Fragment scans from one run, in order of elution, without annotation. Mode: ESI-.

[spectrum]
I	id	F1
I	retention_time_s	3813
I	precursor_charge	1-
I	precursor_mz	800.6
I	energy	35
n,peak_mz,height
1,730.5,56
2,740.3,999
3,741.3,225
4,752.4,21

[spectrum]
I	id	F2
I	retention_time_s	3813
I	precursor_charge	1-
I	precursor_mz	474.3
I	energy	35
n,peak_mz,height
1,277.1,999
2,278.2,159
3,429.0,22
4,430.1,41

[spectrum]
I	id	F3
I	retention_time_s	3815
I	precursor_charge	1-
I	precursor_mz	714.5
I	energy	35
n,peak_mz,height
1,255.2,288
2,256.2,45
3,279.2,999
4,280.2,151
5,452.1,170
6,453.2,32
7,459.2,29
8,476.2,20
9,656.7,22

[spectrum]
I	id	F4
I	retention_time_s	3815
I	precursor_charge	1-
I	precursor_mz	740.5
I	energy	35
n,peak_mz,height
1,277.2,50
2,279.2,715
3,280.3,109
4,281.2,999
5,282.3,142
6,476.1,161
7,478.2,67
8,670.7,68
9,671.9,67
10,692.6,55

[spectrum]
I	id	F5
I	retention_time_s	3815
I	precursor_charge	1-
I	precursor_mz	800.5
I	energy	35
n,peak_mz,height
1,730.4,44
2,740.3,999
3,741.3,181
4,752.7,24

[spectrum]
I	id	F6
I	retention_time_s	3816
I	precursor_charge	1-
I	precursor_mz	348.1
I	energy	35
n,peak_mz,height
1,207.0,999
2,208.1,51
3,278.9,42
4,280.9,24
5,290.9,311
6,303.4,36
7,304.0,967
8,305.1,96

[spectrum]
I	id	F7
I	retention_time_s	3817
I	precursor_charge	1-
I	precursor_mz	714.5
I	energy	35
n,peak_mz,height
1,255.2,259
2,256.3,41
3,279.1,999
4,280.2,151
5,452.2,177
6,453.2,24
7,459.3,23
8,656.8,21

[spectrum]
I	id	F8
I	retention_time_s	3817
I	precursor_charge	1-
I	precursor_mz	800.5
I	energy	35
n,peak_mz,height
1,714.5,20
2,730.5,44
3,731.4,20
4,738.4,22
5,740.3,999
6,741.4,216

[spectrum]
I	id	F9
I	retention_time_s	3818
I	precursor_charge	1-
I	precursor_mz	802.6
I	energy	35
n,peak_mz,height
1,740.3,999
2,741.4,432
3,742.3,864
4,743.4,93
5,756.4,29

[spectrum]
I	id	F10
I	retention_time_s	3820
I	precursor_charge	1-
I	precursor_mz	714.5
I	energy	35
n,peak_mz,height
1,255.2,304
2,256.2,25
3,279.2,999
4,280.2,191
5,452.2,172
6,453.2,29

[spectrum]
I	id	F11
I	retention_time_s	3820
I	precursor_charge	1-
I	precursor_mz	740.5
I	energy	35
n,peak_mz,height
1,277.3,79
2,279.2,665
3,280.3,108
4,281.2,999
5,282.2,205
6,476.2,141
7,478.3,133
8,671.7,53
9,692.5,69
10,693.5,76

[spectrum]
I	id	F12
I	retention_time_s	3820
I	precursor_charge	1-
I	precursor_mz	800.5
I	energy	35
n,peak_mz,height
1,714.4,27
2,730.5,57
3,731.6,26
4,740.3,999
5,741.3,221
6,782.3,25
